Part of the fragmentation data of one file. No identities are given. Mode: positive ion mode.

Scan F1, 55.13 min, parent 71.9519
High (>33%) | 44.0502; 71.9519
Mid (8-33%) | 55.0536; 55.9582; 56.0506; 57.0582
Low (<8%) | 42.0327; 56.3041

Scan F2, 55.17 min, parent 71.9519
High (>33%) | 42.0343; 44.0503; 71.9516
Mid (8-33%) | 55.0559; 55.9346; 55.9571; 57.0572

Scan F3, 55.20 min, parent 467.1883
High (>33%) | 161.1317; 261.0558; 449.1747; 467.1850
Mid (8-33%) | 215.0515; 217.0641; 435.2347
Low (<8%) | 235.0748; 279.0655; 421.1822; 436.2342; 450.1760

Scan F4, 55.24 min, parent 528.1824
High (>33%) | 469.1646
Mid (8-33%) | 263.0703; 278.0589; 279.0669; 281.0468; 296.0684; 306.0530; 467.1856; 468.1703; 484.1917; 511.1768
Low (<8%) | 191.1066; 216.0587; 252.0787; 323.0555; 394.1930; 413.1043; 425.1720

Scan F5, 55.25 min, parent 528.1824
High (>33%) | 469.1657
Mid (8-33%) | 191.1060; 206.1292; 252.0783; 263.0701; 278.0589; 279.0664; 281.0445; 296.0688; 323.0545; 467.1880; 468.1690; 484.1860; 511.1774
Low (<8%) | 262.0660; 280.0747; 297.0693; 306.0533; 413.0986; 425.1753; 485.1983

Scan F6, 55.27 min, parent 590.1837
High (>33%) | 485.1959; 529.1871; 573.1761
Mid (8-33%) | 278.0612; 279.0656; 323.0547; 456.1927; 482.1717; 484.1905; 487.1750; 500.1868; 510.1676; 511.1768; 528.1846; 531.1643; 544.1752; 572.1733
Low (<8%) | 250.0635; 281.0442; 322.0426; 467.1859; 526.1658

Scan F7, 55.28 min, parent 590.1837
High (>33%) | 485.1962; 529.1865; 544.1735; 573.1750
Mid (8-33%) | 278.0605; 279.0661; 323.0556; 456.1947; 482.1754; 484.1937; 487.1785; 500.1870; 510.1667; 511.1732; 526.1618; 528.1856; 531.1652; 572.1718
Low (<8%) | 281.0445; 438.1849; 443.1848; 498.1657

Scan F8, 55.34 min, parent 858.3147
High (>33%) | 572.1683; 590.1854; 591.1872
Mid (8-33%) | 544.1740; 573.1719
Low (<8%) | 485.1953; 510.1699; 529.1830; 547.1929

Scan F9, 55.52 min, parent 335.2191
High (>33%) | 335.2159
Mid (8-33%) | 43.0179; 67.0535; 81.0688; 83.0855; 85.0911; 93.0687; 95.0470; 95.0850; 99.0444; 123.0784; 131.0836; 137.0964; 143.0867; 148.0571; 166.0938; 188.0237; 193.0992; 209.1527; 243.8321; 289.1753; 317.2078

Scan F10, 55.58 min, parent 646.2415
High (>33%) | 273.1216; 305.1481; 646.2377
Mid (8-33%) | 295.1041; 296.1087; 306.1526; 495.2281; 582.2405; 614.2308; 614.2667
Low (<8%) | 342.0925; 391.2275; 462.1992; 615.2519

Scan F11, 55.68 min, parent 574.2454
High (>33%) | 454.2913
Mid (8-33%) | 455.2910; 476.2719; 574.2392
Low (<8%) | 458.2621

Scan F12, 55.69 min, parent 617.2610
High (>33%) | 299.1375
Mid (8-33%) | 287.1388; 300.1393; 302.1007; 442.3534; 462.2001; 476.1781; 599.2469; 617.2560
Low (<8%) | 313.1158; 427.1504; 478.1984; 480.2091

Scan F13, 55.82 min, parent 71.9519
High (>33%) | 44.0503; 71.9521
Mid (8-33%) | 42.0331; 55.0558; 55.9338; 55.9570; 56.0496; 57.0577
Low (<8%) | 53.0370; 70.0648

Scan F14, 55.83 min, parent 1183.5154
High (>33%) | 583.2523
Mid (8-33%) | 584.2552; 1183.5098

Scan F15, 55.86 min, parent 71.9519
High (>33%) | 44.0501; 71.9518
Mid (8-33%) | 55.0538; 56.0499; 57.0584
Low (<8%) | 55.9337

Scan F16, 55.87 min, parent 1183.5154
High (>33%) | 583.2527
Mid (8-33%) | 584.2544; 885.3744; 1183.5099
Low (<8%) | 601.2631

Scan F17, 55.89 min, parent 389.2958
High (>33%) | 85.0285
Mid (8-33%) | 60.0816; 86.0312; 145.0482; 353.2409; 371.2564
Low (<8%) | 136.1188; 144.1005; 175.1101; 191.1806; 195.1359; 361.1729

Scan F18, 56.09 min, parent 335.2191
High (>33%) | 335.2164
Mid (8-33%) | 69.0710; 93.0678; 95.0832; 97.1022; 99.0801; 109.0644; 109.1010; 111.0814; 119.0854; 121.0636; 131.0844; 133.0999; 149.1303; 159.0771; 190.0322; 193.0799; 213.1274; 213.1591; 317.1701; 317.1998; 317.2593

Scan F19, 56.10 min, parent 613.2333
High (>33%) | 613.2276
Mid (8-33%) | 569.2374; 581.2340
Low (<8%) | 112.0755; 218.0843; 238.0884; 273.0866; 295.1046; 302.2098; 327.1351; 365.2820; 393.1440; 415.1351; 446.1631; 448.1942; 493.7849; 537.2417; 570.2342; 571.6944; 582.2439; 585.2267; 595.2131

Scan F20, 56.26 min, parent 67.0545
High (>33%) | 41.0388; 65.0375
Mid (8-33%) | 40.0193; 67.0546
Low (<8%) | 41.1917

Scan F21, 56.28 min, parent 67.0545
High (>33%) | 41.0387
Mid (8-33%) | 67.0546
Low (<8%) | 65.0387

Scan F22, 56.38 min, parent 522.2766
High (>33%) | 347.2540
Mid (8-33%) | 329.2432; 346.2414; 522.2753
Low (<8%) | 345.2385

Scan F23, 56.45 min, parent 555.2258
High (>33%) | 343.1688; 361.1808
Mid (8-33%) | 142.9403; 275.1091; 293.1087; 362.1851; 379.1904
Low (<8%) | 70.0640; 110.0692; 137.0949; 162.1093; 177.1251; 197.0756; 203.0529; 220.9999; 232.9712; 313.1024; 342.1755; 363.1855; 364.1863; 385.1790; 421.1961

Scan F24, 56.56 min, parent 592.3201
High (>33%) | 199.0196; 416.2831; 592.3151
Mid (8-33%) | 180.0997; 181.1024; 200.0234; 301.1533; 302.1549; 303.1692; 415.2770
Low (<8%) | 181.0107; 304.1678; 343.1622; 417.2878; 466.2188; 467.2394; 468.2444; 469.2468; 502.2240; 574.3162; 574.3478; 575.2256

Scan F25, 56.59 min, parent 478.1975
High (>33%) | 450.2003; 460.1830; 478.1959
Mid (8-33%) | 297.1220; 461.1903
Low (<8%) | 87.0462; 94.0652; 100.1107; 116.0690; 117.0622; 147.1108; 163.0242; 253.1137; 256.9663; 271.1035; 332.1902; 379.0964; 416.1932; 418.1786; 435.1755; 451.1642; 451.1947

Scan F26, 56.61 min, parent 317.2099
High (>33%) | 55.0551; 81.0692; 91.0534; 93.0700; 109.1015; 117.0692; 151.0743; 179.0670; 187.1450; 189.0898; 229.1175; 281.1896; 299.1985; 317.2085
Mid (8-33%) | 57.0700; 88.9778; 109.0644; 125.0601; 131.0869; 133.0646; 155.0835; 221.1321

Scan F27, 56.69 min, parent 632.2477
High (>33%) | 456.3662; 632.2449
Mid (8-33%) | 614.2303; 615.2390
Low (<8%) | 60.0796; 85.0272; 286.1276; 297.1192; 299.1335; 300.1425; 315.1331; 316.1005; 316.1313; 319.1293; 379.2816; 438.3547; 513.2022; 541.2000; 542.2110; 559.2160; 567.2251; 597.2285

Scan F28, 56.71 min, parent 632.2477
High (>33%) | 456.3667; 614.2313; 632.2448
Mid (8-33%) | 85.0280; 286.1238; 299.1350; 438.3561; 542.2130; 559.2096; 585.2194; 615.2419
Low (<8%) | 60.0813; 86.0947; 147.1183; 299.0930; 300.1462; 316.1092; 316.1331; 379.2785; 457.3720; 495.1998; 567.2176

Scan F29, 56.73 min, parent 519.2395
High (>33%) | 343.2223; 483.2057; 484.2090; 501.2161; 502.2216; 519.2323
Mid (8-33%) | 325.2115; 466.2018; 504.2004
Low (<8%) | 217.0319; 440.1860; 465.1930

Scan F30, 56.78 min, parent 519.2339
High (>33%) | 483.2056; 501.2156; 502.2234; 519.2294
Mid (8-33%) | 343.2239; 466.2015; 484.2137
Low (<8%) | 437.1945; 465.1990; 504.2028

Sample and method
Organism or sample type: Homo sapiens
MS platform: 6545 Q-TOF LC/MS
Dataset: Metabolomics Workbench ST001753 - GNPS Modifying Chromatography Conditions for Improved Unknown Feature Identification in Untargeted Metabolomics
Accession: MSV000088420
